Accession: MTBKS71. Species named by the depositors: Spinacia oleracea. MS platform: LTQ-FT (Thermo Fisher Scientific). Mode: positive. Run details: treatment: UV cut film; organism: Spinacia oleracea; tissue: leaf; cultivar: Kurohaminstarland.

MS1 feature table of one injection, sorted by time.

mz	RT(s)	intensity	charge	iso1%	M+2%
308.001	19	1.2e4	-	-	-
308.001	50	1.1e4	-	-	-
309.998	50	1.1e4	-	-	-
309.998	74	9.0e3	-	-	-
203.098	81	7.9e3	-	-	-
270.146	183	1.6e4	3	33	-
203.098	183	1.5e4	3	22	-
308.001	183	1.4e4	1	11	90
270.313	183	1.3e4	-	-	-
304.643	183	1.1e4	2	30	-
405.207	191	2.3e4	-	-	-
810.387	191	2.2e4	2	90	-
1361.271	191	2.1e4	-	-	-
405.458	191	1.7e4	-	-	-
304.640	191	1.1e4	-	-	-
818.418	191	9.4e3	-	-	-
405.207	243	1.5e4	-	-	-
810.889	243	1.4e4	-	-	-
405.458	243	1.2e4	-	-	-
309.998	243	1.1e4	-	-	-
203.098	243	1.1e4	3	26	-
309.998	294	7.9e3	1	13	-
405.207	297	9.6e3	-	-	-
405.458	297	7.6e3	-	-	-
811.922	302	2.1e4	1	4	-
691.070	372	2.2e4	-	-	-
552.859	372	1.9e4	-	-	-
789.792	372	1.6e4	-	-	-
502.603	372	1.3e4	-	-	-
343.124	374	1.3e4	-	-	-
490.177	378	1.4e4	-	-	-
691.030	378	1.1e4	-	-	-
614.251	378	9.1e3	-	-	-
766.262	378	8.5e3	-	-	-
361.134	380	1.4e4	-	-	-
723.197	380	1.4e4	-	-	-
384.150	380	1.4e4	-	-	-
289.092	380	9.1e3	-	-	-
162.556	382	2.4e4	-	-	-
378.036	382	2.1e4	1	17	29
235.181	382	1.5e4	-	-	-
460.707	382	9.2e3	-	-	-
219.027	382	7.6e3	-	-	-
564.215	384	1.5e4	-	-	-
505.177	384	1.0e4	-	-	-
685.240	386	2.9e4	-	-	-
327.726	388	2.0e4	-	-	-
691.092	390	2.5e4	-	-	-
118.086	390	2.5e4	-	-	-
345.547	390	2.2e4	-	-	-
223.497	390	1.1e4	-	-	-
789.754	391	3.0e4	-	-	-
156.444	391	3.0e4	-	-	-
117.583	391	2.0e4	-	-	-
394.884	391	1.8e4	-	-	-
425.259	391	1.7e4	-	-	-
921.375	391	1.6e4	-	-	-
502.577	391	1.5e4	-	-	-
345.541	393	2.5e4	-	-	-
353.241	393	2.5e4	-	-	-
327.721	393	2.4e4	-	-	-
325.215	393	1.7e4	-	-	-
127.334	393	1.5e4	-	-	-
345.533	395	2.8e4	-	-	-
390.200	395	2.5e4	-	-	-
325.207	395	2.5e4	-	-	-
327.730	395	2.2e4	-	-	-
223.500	395	1.5e4	-	-	-
352.259	395	1.1e4	-	-	-
353.084	398	2.9e4	-	-	-
315.129	400	2.4e4	-	-	-
495.114	400	2.0e4	-	-	-
493.117	400	1.9e4	-	-	-
460.716	403	1.9e4	-	-	-
233.150	405	2.9e4	-	-	-
360.150	405	2.8e4	-	-	-
460.725	405	1.5e4	-	-	-
394.905	405	1.4e4	-	-	-
285.118	405	1.2e4	-	-	-
325.220	405	9.7e3	-	-	-
394.915	407	3.0e4	-	-	-
460.731	407	2.5e4	-	-	-
921.437	407	2.4e4	-	-	-
425.290	407	2.4e4	-	-	-
229.093	407	2.2e4	-	-	-
368.587	407	2.0e4	-	-	-
552.864	407	1.8e4	-	-	-
157.097	407	1.5e4	-	-	-
368.576	407	1.5e4	-	-	-
364.269	407	1.4e4	-	-	-
620.240	409	2.8e4	-	-	-
705.186	409	2.6e4	-	-	-
502.604	409	1.5e4	-	-	-
1097.692	409	9.5e3	-	-	-
811.272	411	1.9e4	-	-	-
1027.856	411	8.3e3	-	-	-
1117.389	412	1.4e4	1	73	-
204.087	412	9.9e3	-	-	-
361.134	412	9.6e3	-	-	-
162.556	414	1.4e4	-	-	-
289.092	414	1.2e4	-	-	-
425.293	414	9.5e3	-	-	-
1370.981	414	7.6e3	-	-	-
614.308	416	1.8e4	-	-	-
394.920	416	1.4e4	-	-	-
363.069	416	1.1e4	-	-	-
1288.447	416	9.6e3	2	97	-
460.733	416	9.4e3	-	-	-
204.086	416	9.2e3	-	-	-
460.739	416	9.1e3	-	-	-
342.140	416	8.2e3	-	-	-
368.591	416	7.9e3	-	-	-
523.188	418	3.0e4	-	-	-
1108.385	418	1.5e4	2	93	-
552.885	418	1.4e4	-	-	-
502.623	418	1.1e4	-	-	-
425.297	418	1.1e4	-	-	-
249.206	418	7.6e3	-	-	-
1009.348	420	2.0e4	1	45	-
394.910	420	1.9e4	-	-	-
502.610	420	1.8e4	-	-	-
1047.305	420	1.7e4	1	44	-
1279.442	420	1.2e4	2	84	-
1189.912	420	1.1e4	-	-	-
885.249	422	2.9e4	1	31	-
552.870	422	2.6e4	-	-	-
864.320	422	2.3e4	1	37	-
1227.368	422	1.8e4	1	45	-
1206.438	422	1.2e4	1	44	-
1351.466	422	1.1e4	-	-	-
1044.386	424	2.5e4	1	49	-
1386.503	424	1.1e4	-	-	-
707.223	424	7.8e3	-	-	-
614.283	426	1.9e4	-	-	-
738.151	426	8.3e3	-	-	-
263.017	428	2.2e4	-	-	-
666.177	428	1.8e4	-	-	-
495.115	428	1.8e4	-	-	-
493.118	428	1.2e4	-	-	-
981.475	428	9.5e3	2	88	-
783.219	428	9.5e3	-	-	-
1139.656	429	1.7e4	-	-	-
791.295	429	1.7e4	-	-	-
839.235	429	1.7e4	-	-	-
614.275	431	1.9e4	-	-	-
394.898	431	1.5e4	-	-	-
425.273	431	1.2e4	-	-	-
829.284	433	2.5e4	-	-	-
249.037	433	2.5e4	-	-	-
1105.695	433	2.0e4	-	-	-
691.064	433	1.8e4	-	-	-
789.783	433	1.6e4	-	-	-
552.850	433	1.6e4	-	-	-
193.070	433	1.5e4	-	-	-
460.709	433	1.1e4	-	-	-
502.594	433	1.1e4	-	-	-
345.540	433	8.1e3	-	-	-
789.798	435	2.9e4	-	-	-
475.166	435	2.3e4	-	-	-
299.134	435	2.3e4	-	-	-
921.422	435	1.9e4	-	-	-
324.059	435	1.7e4	-	-	-
502.603	435	1.6e4	-	-	-
368.581	435	1.6e4	-	-	-
425.282	435	1.3e4	-	-	-
368.576	435	1.1e4	-	-	-
345.544	435	9.5e3	-	-	-
325.216	435	7.4e3	-	-	-
614.309	437	2.3e4	-	-	-
552.871	437	2.0e4	-	-	-
339.092	437	1.9e4	-	-	-
394.911	437	1.9e4	-	-	-
552.881	437	1.8e4	-	-	-
921.443	437	1.4e4	-	-	-
428.037	437	1.2e4	-	-	-
335.074	437	9.7e3	-	-	-
425.290	437	9.2e3	-	-	-
1105.720	438	1.6e4	-	-	-
394.917	438	1.2e4	-	-	-
350.117	438	8.8e3	-	-	-
691.083	440	2.3e4	-	-	-
789.809	440	2.1e4	-	-	-
502.614	440	1.4e4	-	-	-
368.590	440	8.4e3	-	-	-
368.585	440	8.0e3	-	-	-
540.612	442	1.7e4	3	87	-
394.925	442	9.8e3	-	-	-
552.858	444	1.6e4	-	-	-
342.140	444	1.3e4	-	-	-
502.596	444	1.1e4	-	-	-
159.112	444	1.1e4	-	-	-
789.825	446	1.7e4	-	-	-
614.323	446	1.5e4	-	-	-
552.890	446	1.4e4	-	-	-
921.460	446	1.2e4	-	-	-
1218.776	446	1.2e4	-	-	-
1105.742	446	1.1e4	-	-	-
502.629	446	1.0e4	-	-	-
460.744	446	8.9e3	-	-	-
460.736	448	1.2e4	-	-	-
366.285	448	1.1e4	-	-	-
394.920	450	1.4e4	-	-	-
263.016	452	8.1e3	-	-	-
249.206	453	7.4e3	-	-	-
552.849	455	8.2e3	-	-	-
552.872	459	1.4e4	-	-	-
531.065	459	9.4e3	-	-	-
307.585	462	2.0e4	-	-	-
1139.655	462	1.6e4	1	74	33
614.274	464	9.6e3	-	-	-
649.200	464	9.0e3	2	49	-
249.206	464	8.4e3	-	-	-
691.090	469	1.6e4	-	-	-
789.813	469	1.2e4	-	-	-
502.616	469	1.1e4	-	-	-
460.731	469	1.0e4	-	-	-
263.017	469	1.0e4	-	-	-
309.095	469	9.6e3	-	-	-
236.184	469	8.5e3	-	-	-
368.587	469	8.1e3	-	-	-
308.001	469	7.8e3	-	-	-
811.920	471	2.1e4	-	-	-
540.613	471	1.5e4	-	-	-
350.117	471	1.4e4	-	-	-
691.113	471	1.1e4	-	-	-
614.302	473	1.6e4	-	-	-
552.879	473	1.1e4	-	-	-
394.914	474	1.3e4	-	-	-
425.291	474	1.1e4	-	-	-
650.208	478	2.3e4	1	29	-
394.909	479	8.1e3	-	-	-
1382.124	481	1.0e4	-	-	-
789.784	488	1.0e4	-	-	-
249.206	488	9.1e3	-	-	-
614.281	489	1.3e4	-	-	-
552.854	489	1.1e4	-	-	-
395.100	489	8.8e3	-	-	-
691.060	491	1.6e4	-	-	-
478.644	491	1.0e4	2	37	-
1105.683	491	9.4e3	-	-	-
614.275	493	1.6e4	-	-	-
789.771	493	1.3e4	-	-	-
552.847	493	1.2e4	-	-	-
394.895	493	9.9e3	-	-	-
460.709	493	9.6e3	-	-	-
502.590	493	9.4e3	-	-	-
1382.082	493	8.8e3	-	-	-
425.271	493	8.0e3	-	-	-
153.542	494	1.6e4	-	-	-
921.444	494	9.7e3	-	-	-
502.615	494	9.4e3	-	-	-
425.289	494	9.2e3	-	-	-
308.583	494	8.7e3	-	-	-
350.117	496	1.6e4	-	-	-
395.100	496	9.1e3	-	-	-
921.429	497	9.8e3	-	-	-
236.184	497	8.9e3	-	-	-
425.283	497	8.8e3	-	-	-
1105.707	497	8.3e3	-	-	-
691.090	499	1.2e4	-	-	-
380.033	501	3.0e4	1	20	-
691.081	501	1.6e4	-	-	-
552.865	501	1.3e4	-	-	-
394.907	501	8.8e3	-	-	-
321.962	502	8.2e3	-	-	-
614.315	508	1.1e4	-	-	-
691.102	508	1.1e4	-	-	-
540.613	512	2.2e4	3	77	-
614.298	514	1.1e4	-	-	-
789.811	529	8.4e3	-	-	-
691.069	531	1.2e4	-	-	-
552.853	531	1.0e4	-	-	-
789.782	531	8.3e3	-	-	-
614.304	539	1.0e4	-	-	-
691.079	541	1.1e4	-	-	-
1118.725	541	9.7e3	-	-	-
789.798	541	8.1e3	-	-	-
691.092	551	9.8e3	-	-	-
614.312	551	8.6e3	-	-	-
249.206	557	9.1e3	-	-	-
811.920	563	1.9e4	-	-	-
789.763	563	1.0e4	-	-	-
394.889	563	8.2e3	-	-	-
150.058	565	2.1e4	-	-	-
691.058	567	1.2e4	-	-	-
614.279	567	1.2e4	-	-	-
552.850	567	1.1e4	-	-	-
502.593	567	8.3e3	-	-	-
394.896	567	8.2e3	-	-	-
425.271	567	7.5e3	-	-	-
614.264	571	1.2e4	-	-	-
307.083	575	1.4e4	-	-	-
350.117	577	1.3e4	-	-	-
540.613	579	1.6e4	-	-	-
1119.728	581	7.9e3	-	-	-
614.285	595	9.3e3	-	-	-
210.060	597	8.9e3	-	-	-
230.990	599	2.3e4	-	-	-
552.873	601	7.8e3	-	-	-
437.973	604	1.7e4	-	-	-
193.034	604	1.4e4	-	-	-
438.981	606	1.8e4	1	17	-
210.060	606	1.4e4	-	-	-
801.309	606	1.1e4	1	42	-
234.061	606	1.1e4	-	-	-
691.103	606	9.3e3	-	-	-
193.034	606	9.1e3	-	-	-
614.316	606	9.0e3	-	-	-
552.888	606	8.0e3	-	-	-
1002.945	606	7.5e3	-	-	-
230.990	608	3.1e4	1	8	6
542.145	608	1.4e4	-	-	-
614.289	608	1.3e4	-	-	-
691.069	608	1.2e4	-	-	-
769.116	608	1.2e4	1	35	-
409.020	608	1.1e4	-	-	-
552.862	608	1.0e4	-	-	-
789.792	608	9.6e3	-	-	-
385.062	610	2.2e4	-	-	-
631.009	610	1.4e4	1	22	-
402.088	611	1.8e4	1	16	-
230.990	613	2.7e4	1	10	-
210.061	615	2.0e4	-	-	-
786.143	615	8.6e3	1	32	-
193.035	619	1.0e4	-	-	-
230.990	623	1.2e4	-	-	-
691.091	624	1.8e4	-	-	-
552.872	624	9.4e3	-	-	-
394.913	624	7.7e3	-	-	-
425.291	624	7.5e3	-	-	-
614.307	626	1.7e4	-	-	-
552.878	626	1.4e4	-	-	-
789.813	626	1.2e4	-	-	-
502.618	626	1.1e4	-	-	-
1105.726	626	1.1e4	-	-	-
394.916	626	1.1e4	-	-	-
460.734	626	9.8e3	-	-	-
921.458	626	9.1e3	-	-	-
368.588	626	8.1e3	-	-	-
906.431	628	1.8e4	-	-	-
691.116	628	1.5e4	-	-	-
614.321	628	1.3e4	-	-	-
552.891	628	1.3e4	-	-	-
789.840	628	1.2e4	-	-	-
921.476	628	8.9e3	-	-	-
502.627	628	7.6e3	-	-	-
502.633	628	7.5e3	-	-	-
691.107	630	1.2e4	-	-	-
330.119	632	1.4e4	1	23	-
614.331	636	9.4e3	-	-	-
552.898	636	8.7e3	-	-	-
540.947	642	1.1e4	-	-	-
1118.725	644	1.1e4	-	-	-
691.096	644	1.1e4	-	-	-
552.882	644	8.5e3	-	-	-
789.822	644	8.5e3	-	-	-
350.117	648	1.3e4	-	-	-
1139.656	650	8.9e3	1	68	24
789.813	656	7.6e3	-	-	-
428.576	658	1.9e4	-	-	-
307.083	658	1.0e4	-	-	-
308.092	658	7.5e3	-	-	-
691.083	660	1.2e4	-	-	-
906.932	662	1.8e4	2	57	-
540.947	662	1.2e4	-	-	-
210.060	664	1.2e4	-	-	-
234.061	664	1.1e4	-	-	-
631.009	664	1.1e4	-	-	-
423.018	665	2.9e4	1	12	8
385.062	665	2.8e4	1	14	-
230.990	665	2.4e4	-	-	-
769.116	665	2.1e4	1	26	-
402.088	665	1.7e4	1	15	-
193.035	665	1.2e4	-	-	-
577.089	665	1.0e4	-	-	-
786.143	665	1.0e4	1	29	-
801.309	665	1.0e4	1	48	-
193.034	665	9.5e3	-	-	-
601.048	665	7.5e3	-	-	-
210.061	667	1.9e4	-	-	-
542.145	667	1.2e4	1	34	-
614.278	667	1.0e4	-	-	-
552.847	667	9.3e3	-	-	-
438.981	669	1.7e4	-	-	-
437.973	669	1.4e4	-	-	-
322.077	669	1.2e4	-	-	-
614.292	669	1.2e4	-	-	-
552.864	669	1.0e4	-	-	-
409.020	669	9.8e3	-	-	-
394.907	669	7.6e3	-	-	-
425.282	669	7.5e3	-	-	-
691.071	671	1.3e4	-	-	-
789.790	671	9.3e3	-	-	-
236.184	671	8.3e3	-	-	-
614.318	679	9.9e3	-	-	-
552.886	679	8.6e3	-	-	-
394.922	679	7.5e3	-	-	-
307.084	683	1.4e4	2	32	-
1118.725	685	1.2e4	-	-	-
691.065	687	9.8e3	-	-	-
